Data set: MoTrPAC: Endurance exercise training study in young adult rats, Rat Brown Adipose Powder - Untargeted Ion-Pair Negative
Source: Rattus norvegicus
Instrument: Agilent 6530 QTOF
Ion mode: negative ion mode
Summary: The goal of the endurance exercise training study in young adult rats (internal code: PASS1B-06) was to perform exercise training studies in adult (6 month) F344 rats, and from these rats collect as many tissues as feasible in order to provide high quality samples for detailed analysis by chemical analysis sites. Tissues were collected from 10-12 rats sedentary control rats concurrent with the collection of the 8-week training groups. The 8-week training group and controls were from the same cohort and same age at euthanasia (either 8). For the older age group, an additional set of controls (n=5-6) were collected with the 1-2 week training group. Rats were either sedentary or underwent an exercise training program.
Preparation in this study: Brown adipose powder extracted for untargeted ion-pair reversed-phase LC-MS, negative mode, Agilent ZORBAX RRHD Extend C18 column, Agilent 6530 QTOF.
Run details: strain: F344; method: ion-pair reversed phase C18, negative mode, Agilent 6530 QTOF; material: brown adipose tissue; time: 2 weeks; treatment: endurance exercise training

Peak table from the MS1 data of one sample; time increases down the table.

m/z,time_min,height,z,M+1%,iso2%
803.040,13.17,3.3e3,-,-,-
467.017,13.17,3.2e3,-,-,-
495.019,13.17,3.0e3,-,-,-
479.023,13.17,3.0e3,-,-,-
445.011,13.17,2.8e3,-,-,-
589.030,13.19,4.3e3,-,-,-
571.031,13.19,3.5e3,-,-,-
539.029,13.19,3.3e3,-,-,-
837.051,13.19,3.0e3,-,-,-
433.011,13.19,2.9e3,-,-,-
409.000,13.19,2.3e3,-,-,-
893.056,13.19,2.3e3,-,-,-
473.011,13.20,3.8e3,-,-,-
575.034,13.20,3.5e3,-,-,-
897.041,13.20,2.2e3,-,-,-
737.039,13.22,4.6e3,-,-,-
621.032,13.22,4.4e3,1,52,-
531.022,13.22,4.4e3,-,-,-
489.015,13.22,3.2e3,-,-,-
632.028,13.22,2.5e3,-,-,-
369.000,13.22,2.2e3,-,-,-
675.032,13.24,4.5e3,-,-,-
523.011,13.24,4.5e3,-,-,-
483.012,13.24,3.5e3,1,30,-
513.021,13.24,3.3e3,-,-,-
648.043,13.24,2.9e3,-,-,-
550.016,13.24,2.9e3,-,-,-
465.012,13.24,2.8e3,-,-,-
447.254,13.24,2.7e3,-,-,-
728.040,13.24,2.6e3,-,-,-
638.028,13.24,2.5e3,-,-,-
449.013,13.24,2.3e3,-,-,-
516.024,13.24,2.3e3,-,-,-
608.040,13.24,2.3e3,-,-,-
650.035,13.24,2.2e3,-,-,-
561.030,13.25,4.6e3,-,-,-
609.032,13.25,4.3e3,-,-,-
535.018,13.25,3.9e3,-,-,-
493.016,13.25,3.3e3,-,-,-
469.019,13.25,3.2e3,-,-,-
475.015,13.25,3.2e3,-,-,-
471.010,13.25,2.8e3,-,-,-
899.053,13.25,2.3e3,-,-,-
684.048,13.25,2.3e3,-,-,-
578.029,13.25,2.2e3,-,-,-
549.019,13.27,5.3e3,-,-,-
595.025,13.27,5.1e3,-,-,-
579.030,13.27,4.8e3,-,-,-
541.018,13.27,4.3e3,-,-,-
529.022,13.27,3.7e3,-,-,-
588.026,13.27,3.0e3,-,-,-
849.050,13.27,2.9e3,-,-,-
439.007,13.27,2.9e3,-,-,-
421.009,13.27,2.8e3,-,-,-
570.032,13.27,2.3e3,-,-,-
936.237,13.29,3.8e3,-,-,-
603.034,13.29,3.7e3,-,-,-
503.016,13.29,3.2e3,-,-,-
871.051,13.29,2.8e3,-,-,-
463.010,13.29,2.8e3,-,-,-
658.042,13.29,2.8e3,-,-,-
881.053,13.29,2.7e3,-,-,-
829.054,13.30,4.0e3,-,-,-
525.020,13.30,3.8e3,-,-,-
861.061,13.30,3.5e3,-,-,-
455.011,13.30,3.0e3,-,-,-
887.056,13.30,2.7e3,-,-,-
610.036,13.30,2.6e3,-,-,-
895.049,13.30,2.3e3,-,-,-
914.194,13.32,4.5e3,1,43,-
557.026,13.32,4.2e3,-,-,-
545.021,13.32,3.8e3,-,-,-
845.054,13.32,3.6e3,-,-,-
477.016,13.32,3.3e3,-,-,-
485.012,13.32,3.1e3,-,-,-
889.069,13.32,2.3e3,-,-,-
537.020,13.34,5.5e3,-,-,-
555.016,13.34,5.2e3,-,-,-
565.022,13.34,5.0e3,-,-,-
863.058,13.34,3.7e3,-,-,-
873.057,13.34,3.0e3,-,-,-
632.033,13.34,2.9e3,-,-,-
875.055,13.34,2.9e3,-,-,-
594.034,13.34,2.7e3,-,-,-
358.199,13.34,2.2e3,-,-,-
749.045,13.35,4.5e3,-,-,-
559.024,13.35,4.1e3,-,-,-
499.018,13.35,3.1e3,-,-,-
521.015,13.35,3.1e3,-,-,-
698.045,13.35,2.9e3,-,-,-
672.046,13.35,2.8e3,-,-,-
481.006,13.35,2.6e3,-,-,-
580.032,13.35,2.3e3,-,-,-
739.041,13.37,6.1e3,-,-,-
591.025,13.37,4.7e3,1,45,-
567.018,13.37,4.7e3,1,47,-
620.028,13.37,2.8e3,-,-,-
570.019,13.37,2.4e3,-,-,-
530.232,13.37,2.3e3,-,-,-
675.034,13.39,6.6e3,-,-,-
551.023,13.39,5.0e3,-,-,-
495.014,13.39,3.9e3,-,-,-
626.037,13.39,3.3e3,-,-,-
596.034,13.39,2.9e3,-,-,-
879.060,13.39,2.6e3,-,-,-
508.252,13.39,2.5e3,-,-,-
457.008,13.39,2.4e3,-,-,-
425.005,13.39,2.3e3,-,-,-
677.033,13.40,6.0e3,-,-,-
581.023,13.40,5.4e3,-,-,-
655.036,13.40,5.2e3,-,-,-
667.035,13.40,5.0e3,-,-,-
577.022,13.40,4.4e3,1,56,-
821.043,13.40,4.3e3,-,-,-
527.024,13.40,4.3e3,1,38,-
497.014,13.40,3.5e3,-,-,-
491.008,13.40,3.5e3,-,-,-
670.042,13.40,3.2e3,-,-,-
495.008,13.40,3.2e3,-,-,-
766.045,13.40,2.5e3,-,-,-
826.038,13.40,2.5e3,-,-,-
893.066,13.40,2.4e3,1,73,-
520.017,13.40,2.2e3,-,-,-
764.044,13.40,2.2e3,-,-,-
629.033,13.42,6.3e3,1,47,-
611.028,13.42,5.7e3,1,55,94
659.033,13.42,5.6e3,1,60,-
641.032,13.42,5.2e3,1,63,-
855.055,13.42,4.3e3,-,-,-
849.057,13.42,3.5e3,-,-,-
851.054,13.42,3.5e3,-,-,-
744.042,13.42,3.0e3,-,-,-
620.036,13.42,2.9e3,-,-,-
451.005,13.42,2.6e3,-,-,-
901.063,13.42,2.4e3,-,-,-
574.027,13.42,2.2e3,-,-,-
569.022,13.44,6.4e3,-,-,-
615.029,13.44,6.0e3,-,-,-
725.038,13.44,5.9e3,-,-,-
771.046,13.44,5.6e3,-,-,-
625.032,13.44,5.5e3,-,-,-
458.240,13.44,5.4e3,-,-,-
607.030,13.44,5.3e3,-,-,-
563.021,13.44,4.4e3,-,-,-
515.019,13.44,4.0e3,-,-,-
646.034,13.44,3.7e3,-,-,-
489.005,13.44,3.5e3,-,-,-
511.013,13.44,3.2e3,1,51,-
867.056,13.44,2.9e3,-,-,-
877.058,13.44,2.9e3,-,-,-
871.062,13.44,2.8e3,-,-,-
740.043,13.44,2.8e3,-,-,-
899.052,13.44,2.6e3,-,-,-
599.261,13.45,8.7e3,-,-,-
587.019,13.45,7.2e3,1,38,-
693.034,13.45,6.0e3,-,-,-
597.026,13.45,5.8e3,-,-,-
791.044,13.45,5.8e3,-,-,-
721.040,13.45,5.7e3,-,-,-
809.043,13.45,5.0e3,-,-,-
815.050,13.45,4.5e3,-,-,-
684.239,13.45,4.3e3,-,-,-
769.217,13.45,3.8e3,-,-,-
869.062,13.45,3.5e3,-,-,-
624.037,13.45,3.2e3,-,-,-
618.024,13.45,3.0e3,-,-,-
475.003,13.45,2.9e3,-,-,-
854.194,13.45,2.7e3,-,-,-
528.064,13.45,2.5e3,-,-,-
601.025,13.47,7.4e3,1,39,-
669.028,13.47,7.3e3,-,-,-
713.032,13.47,6.5e3,1,50,-
679.034,13.47,6.2e3,-,-,-
691.035,13.47,6.1e3,-,-,-
661.032,13.47,6.0e3,-,-,-
892.212,13.47,5.6e3,1,42,-
555.354,13.47,4.6e3,1,42,-
825.051,13.47,4.2e3,-,-,-
813.045,13.47,4.2e3,-,-,-
831.047,13.47,3.9e3,-,-,-
664.032,13.47,3.6e3,-,-,-
702.042,13.47,3.6e3,-,-,-
859.053,13.47,3.5e3,1,50,85
672.040,13.47,3.2e3,-,-,-
806.054,13.47,2.8e3,-,-,-
883.060,13.47,2.7e3,-,-,-
887.065,13.47,2.2e3,-,-,-
568.013,13.47,2.2e3,-,-,-
715.038,13.49,7.7e3,-,-,-
633.031,13.49,7.5e3,-,-,-
583.029,13.49,6.2e3,1,40,73
707.036,13.49,6.0e3,1,58,-
627.031,13.49,5.5e3,-,-,-
767.046,13.49,5.5e3,-,-,-
703.039,13.49,5.2e3,-,-,-
793.052,13.49,5.2e3,1,56,89
717.039,13.49,4.9e3,1,59,-
593.026,13.49,4.7e3,-,-,-
799.049,13.49,4.7e3,-,-,-
807.048,13.49,4.7e3,-,-,-
841.048,13.49,4.6e3,-,-,-
575.025,13.49,4.4e3,1,53,-
557.022,13.49,3.9e3,-,-,-
688.043,13.49,3.8e3,-,-,-
630.029,13.49,3.7e3,-,-,-
712.044,13.49,3.4e3,-,-,-
539.017,13.49,3.4e3,-,-,-
857.060,13.49,3.2e3,-,-,-
499.012,13.49,3.0e3,-,-,-
885.065,13.49,2.7e3,-,-,-
899.063,13.49,2.4e3,-,-,-
316.921,13.50,9.2e3,-,-,-
727.035,13.50,7.1e3,-,-,-
741.039,13.50,6.3e3,-,-,-
759.039,13.50,6.3e3,-,-,-
765.044,13.50,6.0e3,-,-,-
735.043,13.50,5.8e3,-,-,-
645.029,13.50,5.8e3,-,-,-
751.043,13.50,5.6e3,-,-,-
773.044,13.50,5.5e3,-,-,-
685.037,13.50,5.5e3,1,63,110
705.038,13.50,5.5e3,-,-,-
667.026,13.50,5.4e3,1,53,-
777.039,13.50,5.4e3,1,57,-
635.033,13.50,4.9e3,-,-,-
772.052,13.50,3.6e3,-,-,-
531.011,13.50,3.5e3,-,-,-
503.010,13.50,2.9e3,-,-,-
562.034,13.50,2.7e3,-,-,-
919.060,13.50,2.3e3,-,-,-
619.025,13.52,8.2e3,-,-,-
697.036,13.52,6.5e3,1,51,83
753.045,13.52,6.4e3,1,53,86
655.023,13.52,6.2e3,-,-,-
719.035,13.52,5.9e3,-,-,-
657.033,13.52,5.6e3,1,62,-
705.032,13.52,5.6e3,-,-,-
599.021,13.52,5.5e3,1,48,-
775.045,13.52,5.5e3,-,-,-
671.038,13.52,5.3e3,-,-,-
623.024,13.52,5.2e3,-,-,-
805.048,13.52,5.1e3,-,-,-
579.021,13.52,4.9e3,-,-,-
653.032,13.52,4.8e3,1,58,-
603.023,13.52,4.8e3,1,44,-
803.049,13.52,4.7e3,-,-,-
817.051,13.52,4.7e3,-,-,-
533.014,13.52,4.5e3,1,42,-
573.015,13.52,4.5e3,-,-,-
559.019,13.52,4.5e3,-,-,-
827.048,13.52,4.1e3,1,54,-
843.054,13.52,4.0e3,-,-,-
541.009,13.52,4.0e3,-,-,-
837.053,13.52,3.9e3,-,-,-
513.011,13.52,3.8e3,-,-,-
614.028,13.52,3.6e3,-,-,-
670.035,13.52,3.5e3,-,-,-
865.058,13.52,3.3e3,1,58,-
598.033,13.52,3.3e3,-,-,-
692.044,13.52,3.2e3,-,-,-
656.045,13.52,3.1e3,-,-,-
582.025,13.52,3.0e3,-,-,-
606.031,13.52,2.6e3,-,-,-
814.054,13.52,2.6e3,-,-,-
891.064,13.52,2.3e3,1,68,-
709.035,13.54,6.3e3,1,61,96
695.033,13.54,6.3e3,-,-,-
605.019,13.54,6.0e3,-,-,-
637.025,13.54,5.9e3,1,50,-
737.040,13.54,5.8e3,1,57,-
761.042,13.54,5.7e3,-,-,-
673.034,13.54,5.7e3,1,60,-
723.039,13.54,5.6e3,1,64,-
617.023,13.54,5.5e3,-,-,-
689.036,13.54,5.5e3,1,66,-
609.026,13.54,5.2e3,-,-,-
793.043,13.54,4.9e3,-,-,-
801.049,13.54,4.7e3,-,-,-
811.052,13.54,4.6e3,-,-,-
571.017,13.54,4.2e3,-,-,-
553.017,13.54,4.0e3,-,-,-
819.056,13.54,4.0e3,1,68,103
833.052,13.54,4.0e3,1,74,103
839.051,13.54,3.8e3,-,-,-
527.010,13.54,3.5e3,-,-,-
521.010,13.54,3.4e3,-,-,-
608.034,13.54,2.8e3,-,-,-
812.045,13.54,2.7e3,-,-,-
830.063,13.54,2.5e3,-,-,-
431.000,13.54,2.5e3,-,-,-
889.058,13.54,2.3e3,-,-,-
665.034,13.55,7.3e3,1,47,-
683.033,13.55,7.1e3,1,50,-
647.030,13.55,6.8e3,1,56,82
733.038,13.55,6.8e3,1,53,-
631.025,13.55,6.3e3,1,56,-
747.042,13.55,6.2e3,1,52,85
743.039,13.55,6.0e3,1,60,101
681.029,13.55,5.8e3,-,-,-
785.048,13.55,5.2e3,1,55,-
781.046,13.55,4.7e3,1,57,107
823.049,13.55,4.7e3,-,-,-
819.046,13.55,4.3e3,1,62,-
543.021,13.55,4.2e3,-,-,-
626.031,13.55,4.0e3,-,-,-
726.041,13.55,3.9e3,-,-,-
678.041,13.55,3.6e3,-,-,-
680.037,13.55,3.6e3,-,-,-
628.035,13.55,3.5e3,-,-,-
676.039,13.55,3.4e3,-,-,-
847.056,13.55,3.4e3,-,-,-
704.049,13.55,3.3e3,-,-,-
774.048,13.55,3.2e3,-,-,-
416.276,13.55,3.1e3,-,-,-
718.048,13.55,2.9e3,-,-,-
859.063,13.55,2.8e3,-,-,-
808.053,13.55,2.8e3,-,-,-
656.037,13.55,2.8e3,-,-,-
453.004,13.55,2.5e3,-,-,-
439.003,13.55,2.3e3,-,-,-
651.030,13.57,6.9e3,1,55,-
701.032,13.57,6.7e3,-,-,-
643.031,13.57,6.0e3,1,52,-
779.047,13.57,5.8e3,-,-,-
639.033,13.57,5.3e3,-,-,-
769.046,13.57,5.3e3,-,-,-
797.049,13.57,4.8e3,-,-,-
790.050,13.57,3.6e3,-,-,-
853.050,13.57,3.5e3,-,-,-
766.055,13.57,3.0e3,-,-,-
881.068,13.57,2.5e3,-,-,-
588.021,13.57,2.2e3,-,-,-
447.134,13.59,7.2e3,-,-,-
663.028,13.59,6.5e3,-,-,-
729.039,13.59,6.3e3,1,54,83
589.019,13.59,4.2e3,-,-,-
656.048,13.59,4.0e3,-,-,-
616.030,13.59,3.6e3,-,-,-
740.048,13.59,3.6e3,-,-,-
515.010,13.59,3.5e3,-,-,-
736.050,13.59,3.4e3,-,-,-
720.047,13.59,3.3e3,-,-,-
792.049,13.59,3.0e3,-,-,-
818.059,13.59,2.9e3,-,-,-
532.110,13.59,2.7e3,-,-,-
493.005,13.59,2.6e3,-,-,-
671.029,13.60,5.4e3,-,-,-
787.047,13.60,5.0e3,-,-,-
763.039,13.60,4.9e3,-,-,-
706.043,13.60,3.6e3,-,-,-
696.040,13.60,3.4e3,-,-,-
662.038,13.60,3.3e3,-,-,-
782.059,13.60,3.2e3,-,-,-
762.048,13.60,2.9e3,-,-,-
634.024,13.60,2.9e3,-,-,-
602.023,13.60,2.8e3,-,-,-
836.061,13.60,2.4e3,-,-,-
789.046,13.62,5.3e3,-,-,-
760.046,13.62,3.5e3,-,-,-
716.041,13.62,3.4e3,-,-,-
634.036,13.62,3.0e3,-,-,-
535.009,13.62,2.9e3,-,-,-
804.056,13.62,2.7e3,-,-,-
1081.719,13.64,8.2e3,-,-,-
445.200,13.64,5.7e3,-,-,-
449.171,13.64,5.4e3,-,-,-
684.034,13.64,3.4e3,-,-,-
469.001,13.64,2.8e3,-,-,-
800.056,13.64,2.8e3,-,-,-
794.060,13.64,2.6e3,-,-,-
454.997,13.64,2.2e3,-,-,-
757.040,13.65,5.8e3,1,59,-
473.268,13.65,5.1e3,1,31,-
583.013,13.65,4.6e3,-,-,-
768.053,13.65,3.1e3,-,-,-
750.043,13.65,3.0e3,-,-,-
650.028,13.65,2.9e3,-,-,-
841.060,13.65,2.8e3,-,-,-
822.055,13.65,2.6e3,-,-,-
840.052,13.65,2.4e3,-,-,-
1166.696,13.67,6.8e3,-,-,-
751.038,13.67,5.7e3,-,-,-
430.292,13.67,3.5e3,-,-,-
694.039,13.67,3.4e3,-,-,-
537.010,13.67,3.2e3,-,-,-
816.057,13.67,2.5e3,-,-,-
596.025,13.67,2.3e3,-,-,-
858.065,13.67,2.3e3,-,-,-
838.059,13.67,2.3e3,-,-,-
362.159,13.69,6.9e3,-,-,-
868.064,13.69,4.8e3,-,-,-
635.021,13.69,4.8e3,-,-,-
792.055,13.69,2.9e3,-,-,-
620.029,13.69,2.6e3,-,-,-
606.024,13.69,2.4e3,-,-,-
870.068,13.69,2.3e3,-,-,-
594.024,13.69,2.3e3,-,-,-
755.046,13.70,4.5e3,-,-,-
690.044,13.70,3.7e3,-,-,-
732.043,13.70,3.0e3,-,-,-
